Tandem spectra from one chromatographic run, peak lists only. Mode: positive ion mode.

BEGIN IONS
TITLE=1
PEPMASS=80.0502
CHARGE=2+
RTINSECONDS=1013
53.0395 2
80.0502 100
END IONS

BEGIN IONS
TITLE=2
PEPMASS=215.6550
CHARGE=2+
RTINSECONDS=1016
58.0659 6
59.0737 2
60.0816 4
69.7954 1
72.7324 1
72.8408 1
72.8600 1
75.8591 1
75.8922 1
75.9228 2
77.9412 1
79.1633 1
79.1914 2
79.2597 1
79.3155 2
82.7484 2
82.7869 1
82.8456 1
82.8808 1
84.0451 2
84.0814 8
132.1597 1
154.1506 1
167.2536 1
177.6053 2
189.1591 1
215.6548 100
260.1583 1
END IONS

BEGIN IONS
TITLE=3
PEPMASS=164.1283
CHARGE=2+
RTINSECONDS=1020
58.0660 15
64.4153 1
70.6954 1
72.6562 1
72.7338 1
75.7874 1
75.8601 1
77.8316 1
79.1292 1
79.1967 2
79.2056 1
79.2106 1
79.2345 1
82.0145 5
86.3662 1
86.5611 1
88.0764 6
90.6483 1
90.6983 1
100.0249 25
102.0922 7
107.8801 1
110.2411 1
118.0351 9
120.1022 8
123.0404 4
138.5633 1
164.1282 100
END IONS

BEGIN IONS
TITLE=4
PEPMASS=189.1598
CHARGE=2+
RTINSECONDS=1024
56.0502 2
60.0817 35
67.0551 6
72.7596 2
75.8434 2
75.8905 2
75.9525 2
79.1774 2
79.2278 2
79.2890 2
79.3201 2
82.7908 2
84.0814 83
86.5929 2
86.5996 2
95.0324 2
96.2245 2
116.1834 2
130.0864 66
189.1598 100
END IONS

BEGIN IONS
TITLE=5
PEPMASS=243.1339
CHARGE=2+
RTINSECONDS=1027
50.5368 1
55.2821 1
58.9323 1
59.7897 1
64.4113 1
71.7886 1
74.8699 1
78.1586 1
78.1933 1
78.2091 1
78.2162 1
78.2713 1
78.3192 1
80.4559 1
82.0475 1
93.9130 1
107.8732 1
109.0765 5
122.0842 6
123.0922 5
132.2890 1
132.3010 1
135.0921 4
138.0792 1
138.5582 1
153.1021 17
182.3096 1
243.1339 100
END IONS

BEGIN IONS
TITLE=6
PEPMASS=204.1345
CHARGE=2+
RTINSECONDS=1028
70.0659 100
78.6234 2
82.1571 2
112.0872 51
131.5370 2
181.2663 2
204.1350 11
END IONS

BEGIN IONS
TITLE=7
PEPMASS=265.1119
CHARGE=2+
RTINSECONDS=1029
81.0454 12
113.0294 3
122.0715 100
144.0478 27
265.1107 6
END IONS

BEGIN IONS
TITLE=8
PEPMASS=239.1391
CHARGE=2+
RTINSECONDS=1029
56.0504 6
67.0550 3
78.8445 3
78.8693 3
84.0815 100
107.8754 2
110.0605 65
130.0865 72
149.1079 2
153.5565 3
239.1392 71
END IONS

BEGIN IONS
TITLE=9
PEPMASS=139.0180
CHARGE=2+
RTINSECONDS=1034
56.9657 100
58.9347 21
72.7253 21
72.7885 17
75.7865 18
75.8090 16
75.8333 17
75.8834 23
75.8881 20
77.9425 22
79.1143 20
79.1379 21
79.1880 21
79.2171 23
79.2221 18
79.2600 17
82.7446 17
82.7809 19
86.5854 21
86.5920 17
86.5994 17
95.0323 19
99.6860 17
99.7223 17
107.8746 19
110.5071 18
132.2220 22
154.2213 17
END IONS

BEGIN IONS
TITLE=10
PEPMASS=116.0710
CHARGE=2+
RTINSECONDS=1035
70.0659 100
116.0711 27
END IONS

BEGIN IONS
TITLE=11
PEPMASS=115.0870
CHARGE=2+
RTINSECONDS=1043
70.0659 100
97.0766 6
115.0869 28
END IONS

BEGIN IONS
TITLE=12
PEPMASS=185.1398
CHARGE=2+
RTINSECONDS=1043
54.1278 2
70.6974 3
72.0815 100
72.4973 2
75.4801 2
75.6101 3
75.6527 2
78.7746 3
78.9323 3
78.9947 2
82.4788 2
86.2692 2
86.3659 3
96.2265 2
97.0766 7
114.0664 16
131.7909 2
144.6338 2
153.7294 4
168.1131 65
185.1399 49
END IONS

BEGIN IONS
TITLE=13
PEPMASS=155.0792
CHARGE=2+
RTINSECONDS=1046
58.9335 12
67.0554 17
67.0868 10
69.8790 11
69.8832 11
70.6938 14
72.8135 16
72.8195 11
72.8430 12
72.8798 14
75.9388 13
75.9434 18
75.9499 11
75.9748 14
77.7602 11
77.7732 11
79.2795 16
79.3549 12
79.4497 11
79.4738 14
82.8764 11
83.0483 12
86.7332 14
107.8751 13
114.0916 18
137.0693 17
138.0524 100
155.0791 100
END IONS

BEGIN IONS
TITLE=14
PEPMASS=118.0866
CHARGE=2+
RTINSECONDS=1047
55.0550 20
58.9407 4
69.3582 3
69.3627 3
70.0659 12
70.7023 3
72.0816 100
72.3252 3
75.3359 3
75.3754 4
77.9491 3
78.5482 4
78.6874 3
78.7039 4
78.7774 3
78.8088 3
82.0655 4
82.2143 3
82.3195 3
86.0204 3
96.2338 3
100.0760 5
101.0599 4
107.8884 4
109.5187 3
118.0865 51
121.7965 5
137.0161 3
END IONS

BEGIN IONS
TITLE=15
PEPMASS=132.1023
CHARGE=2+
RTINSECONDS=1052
54.1239 3
69.0708 6
75.0890 5
75.0941 3
75.1115 4
75.1724 4
77.9380 3
78.3907 4
78.3988 4
78.4099 5
78.4147 5
78.4351 5
78.4580 4
78.4798 4
78.6929 4
81.9629 4
85.6773 4
86.0971 100
86.3605 5
89.7145 4
89.7205 5
89.7346 4
89.7655 4
89.8142 4
94.0885 5
94.1188 4
109.1560 4
132.1026 6
END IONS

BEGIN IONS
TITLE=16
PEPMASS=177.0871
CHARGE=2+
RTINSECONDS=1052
70.0659 100
70.6998 2
114.0553 3
115.0871 15
116.0709 69
133.0974 7
177.0873 7
END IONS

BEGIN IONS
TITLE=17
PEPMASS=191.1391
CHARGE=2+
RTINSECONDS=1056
56.0504 3
67.0549 3
72.8261 2
76.0103 2
76.0390 2
79.2949 3
84.0814 100
128.1072 2
130.0864 76
146.1172 2
191.1389 76
END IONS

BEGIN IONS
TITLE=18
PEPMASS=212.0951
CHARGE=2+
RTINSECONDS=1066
58.0660 5
59.0500 1
72.0815 4
90.0919 3
123.0112 3
168.0690 1
212.0952 100
END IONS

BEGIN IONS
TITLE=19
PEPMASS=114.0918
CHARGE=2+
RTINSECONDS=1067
58.9350 1
61.6954 1
68.0502 4
69.0706 5
69.5603 1
70.6967 1
75.4750 1
75.5958 1
75.7054 1
75.7333 1
77.8354 1
77.9410 1
78.8705 1
78.9572 1
78.9662 1
79.0118 1
79.0548 6
82.4138 1
82.4971 1
82.5758 1
86.2905 1
94.6481 1
96.0813 5
96.2254 1
106.2938 1
107.8766 1
114.0917 100
132.1228 1
END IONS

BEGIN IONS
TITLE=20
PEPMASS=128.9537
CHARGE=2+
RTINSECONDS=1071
62.9826 22
64.4153 2
66.8483 2
72.5420 2
77.9406 3
77.9456 2
78.7684 2
78.8898 2
78.9171 2
78.9409 2
78.9455 4
78.9659 2
82.3307 2
82.3772 2
82.4344 2
82.4630 2
82.5144 2
82.5458 2
86.0828 2
86.1609 2
86.2538 2
94.7341 2
96.2269 2
103.9254 2
107.8785 2
117.2903 2
128.9537 100
136.6110 2
END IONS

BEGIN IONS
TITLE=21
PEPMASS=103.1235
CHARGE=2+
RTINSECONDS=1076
64.3641 2
64.4130 2
69.0708 9
77.9416 2
79.0923 2
86.0606 7
86.0971 100
107.8742 2
121.7813 2
END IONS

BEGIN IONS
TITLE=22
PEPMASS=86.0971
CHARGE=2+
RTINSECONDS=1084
64.3304 1
64.4143 1
64.4184 1
66.9236 1
69.0340 1
69.0705 6
69.6481 1
69.6701 1
72.5505 1
72.5798 1
72.7452 1
75.6932 1
77.9437 1
78.9879 1
79.0095 1
79.0143 1
79.1329 1
82.5873 1
82.7280 1
86.0971 100
END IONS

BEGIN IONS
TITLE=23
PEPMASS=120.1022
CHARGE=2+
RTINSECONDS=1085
56.0505 7
57.0708 6
58.9344 7
67.0553 10
69.7935 7
72.7299 7
72.7343 8
74.0609 22
75.7980 6
75.8603 8
75.8649 7
75.8879 7
77.9389 9
79.1253 6
79.1633 7
79.1806 6
79.1921 11
79.1973 7
79.2840 6
82.6685 6
82.7419 7
82.7537 8
84.0814 27
85.0654 100
86.5617 8
102.0919 13
120.1020 48
132.1618 6
END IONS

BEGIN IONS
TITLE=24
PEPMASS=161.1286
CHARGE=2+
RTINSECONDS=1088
56.0502 2
67.0548 3
70.0659 83
72.0815 22
72.7838 2
75.8993 2
75.9637 2
77.7709 2
79.2026 2
79.2478 3
82.8095 2
84.0814 64
98.0968 4
107.8817 2
130.0865 100
132.1656 2
144.1025 16
154.1315 3
161.1283 32
END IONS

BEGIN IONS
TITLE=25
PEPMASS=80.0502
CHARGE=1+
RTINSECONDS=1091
53.0395 2
80.0502 100
END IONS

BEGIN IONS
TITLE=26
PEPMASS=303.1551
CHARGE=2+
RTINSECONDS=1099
68.0502 2
75.8133 1
82.0659 1
86.3588 1
86.6810 1
86.7211 1
94.0659 1
107.0607 1
107.8762 1
108.0685 2
109.0762 1
121.0762 1
122.0842 11
123.0920 10
135.0921 1
151.0866 2
154.1270 1
158.0820 1
213.1235 13
300.3669 1
303.1551 100
END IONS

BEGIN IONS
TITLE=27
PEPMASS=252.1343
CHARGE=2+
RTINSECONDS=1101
56.0504 3
67.0552 3
75.8250 2
75.8668 2
79.2194 2
82.7772 2
84.0815 100
123.0558 9
130.0864 78
252.1343 56
END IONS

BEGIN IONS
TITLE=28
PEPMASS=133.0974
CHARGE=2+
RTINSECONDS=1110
70.0659 100
77.9423 2
79.1651 2
79.1998 3
79.2434 2
86.6126 3
95.0600 2
115.0870 6
116.0710 44
133.0976 3
154.0902 3
END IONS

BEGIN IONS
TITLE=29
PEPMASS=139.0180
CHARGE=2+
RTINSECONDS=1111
56.9657 100
64.9142 16
72.1507 17
75.1907 16
75.2225 15
75.2282 21
75.2813 16
78.3581 20
78.4152 16
78.4412 31
78.4671 17
78.4720 19
78.5401 19
78.5634 22
82.0707 21
82.0954 23
85.7317 24
85.8707 18
86.3646 16
89.8850 21
89.9133 20
94.0774 17
94.1223 15
94.2180 22
98.8719 21
103.8793 17
157.5822 17
159.0762 17
END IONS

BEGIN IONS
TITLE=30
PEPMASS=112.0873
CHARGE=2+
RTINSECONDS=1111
68.0502 6
83.0610 8
95.0610 100
112.0874 33
END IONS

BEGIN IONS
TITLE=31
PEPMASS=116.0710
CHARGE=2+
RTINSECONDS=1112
70.0659 100
78.5251 2
85.8292 3
96.2258 2
107.8769 2
116.0709 35
END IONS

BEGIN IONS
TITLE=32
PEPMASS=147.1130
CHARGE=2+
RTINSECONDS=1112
66.3605 4
67.0430 3
70.0659 100
70.7022 4
77.8302 3
77.9468 4
78.0878 4
78.1993 4
78.3301 3
78.3577 3
81.6133 4
81.7131 5
81.8237 4
85.4431 3
85.5509 4
85.5816 4
93.8974 3
98.6031 3
103.5277 3
107.8875 4
130.0863 61
131.8628 4
138.5759 4
147.1131 5
END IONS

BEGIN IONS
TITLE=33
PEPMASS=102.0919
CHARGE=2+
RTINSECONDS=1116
55.0551 4
56.0503 19
66.2993 2
66.3431 3
66.4467 2
67.0552 3
69.0767 2
71.9568 3
71.9861 3
71.9965 3
72.1166 2
75.0481 3
75.0791 3
75.0944 2
78.3750 2
78.3803 2
81.8989 3
81.9044 3
84.0815 98
85.0657 3
85.6602 3
85.6661 2
85.6883 2
85.8111 2
85.8173 2
94.1549 2
102.0919 100
107.8837 3
END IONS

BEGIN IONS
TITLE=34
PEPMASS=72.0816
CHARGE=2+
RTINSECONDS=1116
55.0550 2
66.6355 1
69.3799 1
69.4160 1
72.0816 100
78.7213 1
78.7446 1
86.0422 1
86.1237 1
END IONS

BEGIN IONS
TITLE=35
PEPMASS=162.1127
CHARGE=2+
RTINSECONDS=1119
67.0550 1
72.8671 1
72.9226 1
75.7804 1
75.8433 1
76.0008 1
77.7954 1
79.0549 11
79.1046 1
79.2746 1
79.2925 1
79.4094 1
81.0706 11
82.0660 8
82.7966 1
85.0654 5
86.6403 1
90.5427 1
96.2250 1
107.8787 1
109.0651 2
116.2746 1
126.0921 2
127.0751 2
138.5652 1
144.1022 7
154.1917 1
162.1126 100
END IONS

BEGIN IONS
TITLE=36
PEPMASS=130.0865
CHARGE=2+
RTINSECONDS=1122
70.0659 100
84.0817 5
130.0863 44
END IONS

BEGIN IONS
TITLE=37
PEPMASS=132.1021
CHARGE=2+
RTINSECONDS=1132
54.1270 5
66.5889 6
69.0704 7
72.2695 5
72.2742 5
75.3628 6
75.3817 6
75.3865 5
77.8284 4
78.5521 5
78.6300 5
78.6374 5
78.6942 6
78.6992 7
82.0776 5
82.2091 4
86.0156 4
86.0971 100
86.3639 5
90.0319 5
90.0378 4
90.0546 5
94.3819 5
96.2253 5
103.9087 4
115.3174 4
122.3009 4
132.1022 4
END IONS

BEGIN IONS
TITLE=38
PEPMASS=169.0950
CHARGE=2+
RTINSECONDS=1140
69.9047 4
70.6960 3
75.8475 3
75.9117 4
76.0251 5
79.2426 5
79.3190 4
79.3975 4
82.9381 3
86.7153 4
86.7480 4
96.2269 3
107.0607 5
119.1194 3
128.9538 6
134.0600 34
134.8895 3
152.0704 86
154.2935 4
158.1164 3
169.0957 100
173.2402 3
END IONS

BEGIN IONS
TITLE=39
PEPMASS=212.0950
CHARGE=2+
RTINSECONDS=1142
58.0660 5
59.0500 1
72.0815 5
88.0764 2
90.0919 3
123.0113 3
168.0685 1
212.0952 100
END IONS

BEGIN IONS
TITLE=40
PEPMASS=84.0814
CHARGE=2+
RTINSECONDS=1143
55.0551 1
56.0504 16
67.0551 2
72.2913 1
75.2961 1
75.3685 1
77.9437 1
78.5812 1
78.6061 1
78.6778 1
82.0659 1
82.1722 1
82.2159 1
82.2562 1
84.0814 100
85.9104 1
85.9925 1
86.0219 1
90.0992 1
94.3768 1
96.2261 1
END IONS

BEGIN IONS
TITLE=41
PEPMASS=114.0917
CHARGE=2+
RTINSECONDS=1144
54.6905 1
60.1783 1
68.0504 4
69.0706 5
69.4681 1
72.4119 1
72.5561 1
75.5018 1
75.6377 1
75.6808 1
75.6882 1
78.8634 1
78.9035 1
78.9895 1
79.0130 1
79.0548 6
82.4809 1
82.5437 1
86.1741 1
86.3213 1
86.3274 1
94.6217 1
94.6580 1
96.0812 5
114.0917 100
127.8230 1
131.8422 1
131.8644 1
END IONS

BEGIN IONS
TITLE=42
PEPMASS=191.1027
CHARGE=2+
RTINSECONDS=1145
56.0504 6
72.9549 2
79.4399 3
84.0815 100
129.1025 5
130.0865 71
147.1128 27
191.1027 10
END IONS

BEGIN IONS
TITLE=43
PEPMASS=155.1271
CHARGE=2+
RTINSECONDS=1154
60.0574 4
90.0952 100
137.1037 55
155.1273 13
END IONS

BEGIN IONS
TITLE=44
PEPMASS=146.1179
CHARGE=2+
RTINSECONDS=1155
55.0551 3
67.0552 16
69.6546 2
72.0817 7
72.6951 2
75.7651 3
75.8336 3
75.9244 2
77.9434 2
78.9654 2
78.9877 2
78.9926 2
79.0534 2
82.5441 2
82.7177 2
83.0861 3
86.3650 3
91.0549 19
93.0705 46
95.0497 3
96.2306 2
105.0448 2
111.0808 47
129.0911 19
131.8853 2
136.6711 2
146.1176 100
153.8401 2
END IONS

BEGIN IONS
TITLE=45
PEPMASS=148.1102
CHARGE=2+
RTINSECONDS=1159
56.0502 3
57.0538 3
68.0584 3
84.0815 32
85.0847 100
130.0867 4
130.1058 2
131.0900 58
END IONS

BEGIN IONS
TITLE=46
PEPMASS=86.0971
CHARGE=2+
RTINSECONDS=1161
69.0707 7
72.8826 1
75.9613 1
86.0971 100
END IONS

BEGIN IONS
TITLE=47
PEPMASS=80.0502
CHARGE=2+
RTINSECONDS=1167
53.0394 2
80.0503 100
END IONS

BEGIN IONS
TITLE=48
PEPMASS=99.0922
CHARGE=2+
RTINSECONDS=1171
55.0552 27
56.0504 7
67.1944 3
67.1984 2
69.9486 2
69.9658 2
70.0086 2
72.8890 2
72.8940 2
72.9114 3
72.9160 2
76.0079 2
76.0234 3
76.0479 2
76.0532 2
76.0724 2
76.0964 2
79.3649 2
79.3708 2
79.3913 2
79.3966 2
79.4429 2
79.4510 2
82.0659 65
82.9316 3
83.0148 3
99.0922 100
107.8794 2
END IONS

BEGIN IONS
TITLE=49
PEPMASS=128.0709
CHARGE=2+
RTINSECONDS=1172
55.0551 18
75.8451 2
79.1784 3
82.0659 100
128.0709 62
END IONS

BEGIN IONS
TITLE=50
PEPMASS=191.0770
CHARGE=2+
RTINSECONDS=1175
56.0503 7
78.6025 2
84.0815 100
85.9038 2
129.1024 8
130.0865 72
132.6335 2
147.1130 29
191.0768 99
END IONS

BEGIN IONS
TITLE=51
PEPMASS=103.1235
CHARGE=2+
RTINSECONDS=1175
69.0707 6
72.4234 3
72.4361 2
72.4571 3
72.4725 2
75.5336 3
75.5864 2
78.8448 2
78.9099 2
86.0971 100
END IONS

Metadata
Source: Homo sapiens
Acquired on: Thermo Q Exactive HF hybrid Orbitrap
Clinical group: not peanut allergic (tolerant)
Material: feces
Run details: chromatography: HILIC; SeQuant ZIC-pHILIC (150 x 2.1 mm,5um); allergic infant: Tolerant 8 yrs
Project: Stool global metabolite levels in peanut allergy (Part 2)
